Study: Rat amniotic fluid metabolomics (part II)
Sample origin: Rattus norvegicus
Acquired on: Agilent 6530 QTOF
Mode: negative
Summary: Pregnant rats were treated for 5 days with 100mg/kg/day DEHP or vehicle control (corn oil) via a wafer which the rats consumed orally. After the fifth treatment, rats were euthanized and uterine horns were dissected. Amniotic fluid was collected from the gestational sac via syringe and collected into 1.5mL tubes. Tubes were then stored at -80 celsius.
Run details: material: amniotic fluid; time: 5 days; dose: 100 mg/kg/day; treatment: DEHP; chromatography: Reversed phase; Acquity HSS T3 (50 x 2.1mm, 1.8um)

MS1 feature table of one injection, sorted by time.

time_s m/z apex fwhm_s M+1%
149 606.179 2.0e3 6 -
149 428.066 1.8e3 9 -
149 210.075 1.8e3 7 -
149 472.072 1.4e3 6 -
149 725.254 1.0e3 8 48
149 234.064 1.1e3 9 -
149 482.090 1.1e3 9 -
150 109.029 1.2e3 6 -
150 237.066 2.2e3 9 -
150 352.000 1.7e3 3 -
150 295.037 1.4e3 4 -
150 218.997 1.1e3 4 -
151 235.072 3.5e3 9 -
151 296.099 3.0e3 5 -
151 332.080 2.1e3 5 -
151 276.085 1.6e3 6 -
151 461.179 1.6e3 5 -
151 334.075 1.3e3 7 -
151 207.051 1.3e3 17 -
151 310.001 1.2e3 12 -
151 362.017 2.7e3 4 -
151 549.080 9.5e2 4 -
152 368.032 1.1e3 4 -
152 327.093 9.3e2 12 -
152 129.020 3.2e3 12 -
152 351.995 1.3e3 4 -
154 191.015 2.8e3 7 -
154 179.050 1.3e3 4 -
154 201.037 9.9e2 4 -
154 164.939 3.2e3 5 -
154 218.988 9.3e2 3 -
155 157.011 2.8e3 25 -
156 188.055 9.7e2 9 -
156 219.076 1.0e3 11 -
157 179.052 1.5e3 4 -
157 317.066 1.3e3 16 -
159 248.961 1.5e3 18 -
159 186.929 1.2e3 24 -
159 226.918 1.2e3 25 -
160 188.058 1.3e3 7 -
160 178.976 1.3e3 45 -
160 179.048 1.2e3 4 -
160 146.938 9.2e2 8 -
161 225.086 1.9e3 5 -
161 310.931 1.5e3 30 -
162 164.936 3.9e3 35 -
164 102.957 2.0e3 26 -
165 331.114 2.6e3 11 20
165 190.927 1.6e3 29 -
166 207.051 1.1e3 29 -
167 131.035 1.6e3 4 -
167 232.918 1.2e3 18 -
167 242.943 4.1e3 35 -
167 161.075 9.6e2 6 -
168 284.055 3.3e3 4 -
168 248.965 1.4e3 14 -
168 286.053 1.2e3 4 -
168 96.965 2.2e3 8 -
168 207.931 1.1e3 27 -
169 233.017 1.2e3 3 -
169 199.024 9.6e2 3 -
169 179.054 1.2e3 4 -
170 232.920 1.4e3 9 -
170 166.926 1.7e3 20 -
171 146.982 2.4e3 26 -
171 161.045 1.5e3 23 -
171 235.926 1.0e3 36 -
171 130.964 1.1e3 13 -
172 185.043 3.2e3 7 -
173 304.914 1.1e3 17 -
173 207.048 9.4e2 5 -
173 197.023 1.5e3 8 -
173 229.067 9.6e2 7 -
173 247.014 9.3e2 9 -
174 161.078 1.3e3 12 -
174 217.031 1.0e3 10 -
175 199.022 1.0e3 6 -
178 416.053 2.2e3 6 -
178 248.961 1.1e3 3 -
178 277.064 1.5e3 4 -
179 240.978 1.4e3 6 -
179 346.045 9.7e2 9 -
179 368.973 1.3e3 4 -
179 343.976 9.2e2 6 -
180 517.156 1.8e3 8 -
180 230.952 1.0e3 10 -
180 230.950 9.8e2 4 -
181 281.108 1.6e3 6 -
183 178.979 1.0e3 4 -
183 225.085 2.3e3 5 -
184 248.966 9.8e2 16 -
184 330.116 4.3e3 17 15
184 146.980 1.0e3 4 -
186 317.073 9.7e2 5 -
188 701.294 1.6e3 4 -
188 344.971 9.2e2 8 -
188 422.064 1.5e3 26 -
188 491.131 1.0e3 5 -
188 490.120 9.5e2 6 -
189 340.031 9.8e2 4 -
